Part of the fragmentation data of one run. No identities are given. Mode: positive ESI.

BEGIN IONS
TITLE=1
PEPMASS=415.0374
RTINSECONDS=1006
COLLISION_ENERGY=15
107.085 6
168.188 4
189.142 6
204.175 4
207.113 5
223.828 5
296.919 5
326.967 100
327.966 53
328.958 11
328.967 25
344.288 6
372.342 5
384.952 17
386.967 9
387.974 7
400.988 7
415.039 14
END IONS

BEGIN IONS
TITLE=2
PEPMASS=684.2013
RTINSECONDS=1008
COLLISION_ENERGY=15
147.066 20
207.033 34
221.084 37
222.086 8
266.998 24
281.051 22
324.985 15
341.017 100
342.018 34
343.011 8
355.069 41
356.072 12
357.067 9
400.982 14
429.088 49
430.088 24
431.083 10
684.202 13
END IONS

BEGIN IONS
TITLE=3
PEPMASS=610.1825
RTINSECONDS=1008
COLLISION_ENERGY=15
147.066 17
149.046 11
207.032 11
221.085 56
222.084 10
266.998 68
267.999 18
268.997 9
281.051 53
282.051 16
326.967 11
355.070 100
356.070 38
357.068 18
400.985 24
401.986 9
402.983 9
610.182 10
END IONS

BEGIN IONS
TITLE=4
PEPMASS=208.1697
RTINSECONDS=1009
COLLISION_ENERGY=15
137.108 3
148.080 6
151.127 6
160.079 4
162.091 10
163.102 4
176.107 21
177.116 18
178.118 12
178.124 25
179.122 6
192.137 67
192.141 30
193.146 62
193.167 4
193.173 5
194.140 4
208.169 100
END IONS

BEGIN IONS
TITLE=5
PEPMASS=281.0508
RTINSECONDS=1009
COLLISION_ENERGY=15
164.987 13
174.104 24
176.989 10
178.966 10
191.002 13
192.985 12
193.003 12
202.047 12
222.938 26
224.930 11
241.165 14
248.988 70
249.307 10
250.967 78
251.967 10
260.800 20
267.000 100
268.000 30
END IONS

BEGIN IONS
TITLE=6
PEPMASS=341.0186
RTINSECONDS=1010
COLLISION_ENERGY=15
175.146 8
214.144 11
219.029 9
228.159 8
240.230 14
240.239 9
296.294 9
296.921 35
297.919 13
310.973 7
324.985 27
325.953 8
325.986 11
326.961 88
326.968 100
326.976 23
327.962 34
327.987 10
END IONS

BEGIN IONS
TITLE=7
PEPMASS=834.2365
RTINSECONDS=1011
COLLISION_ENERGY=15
147.069 15
207.032 27
221.084 54
222.084 27
266.999 28
268.000 20
281.051 100
282.052 53
283.047 17
341.018 32
342.020 13
355.070 92
356.070 71
357.066 48
357.076 14
430.092 13
665.027 26
834.236 33
END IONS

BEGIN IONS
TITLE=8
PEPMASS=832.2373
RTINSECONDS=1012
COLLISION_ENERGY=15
147.067 17
207.034 17
221.085 42
222.085 8
266.998 35
281.051 65
282.051 23
283.051 8
326.966 16
341.017 34
355.070 100
356.070 30
357.067 20
369.910 11
400.983 10
415.040 8
429.088 15
832.236 11
END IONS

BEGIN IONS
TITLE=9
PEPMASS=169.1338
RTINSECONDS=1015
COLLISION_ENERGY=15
113.007 47
116.060 49
151.090 54
153.071 51
167.072 40
169.135 100
END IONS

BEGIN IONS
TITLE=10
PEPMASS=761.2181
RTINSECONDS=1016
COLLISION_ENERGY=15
147.067 29
207.032 25
221.088 13
222.083 19
267.001 16
281.052 100
282.051 65
283.049 86
284.047 24
326.965 15
328.964 13
341.017 40
342.019 40
343.017 54
355.070 20
417.034 33
431.087 21
761.224 21
END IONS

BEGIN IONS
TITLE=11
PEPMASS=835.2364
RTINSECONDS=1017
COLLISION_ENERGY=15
147.066 26
207.032 22
221.082 27
221.087 26
222.084 20
223.081 23
267.000 33
268.000 22
281.047 21
281.053 58
282.050 27
283.048 72
342.016 20
355.068 100
356.069 59
357.067 98
416.038 23
835.229 24
END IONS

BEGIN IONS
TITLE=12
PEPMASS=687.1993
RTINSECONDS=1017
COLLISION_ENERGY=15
147.068 17
207.032 45
209.029 23
221.085 52
223.082 28
281.051 19
283.046 21
341.017 69
342.020 55
343.015 100
344.013 18
356.071 20
357.065 23
402.983 22
429.089 24
430.088 25
431.085 53
432.087 19
END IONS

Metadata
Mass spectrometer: Waters SYNAPT G2-S
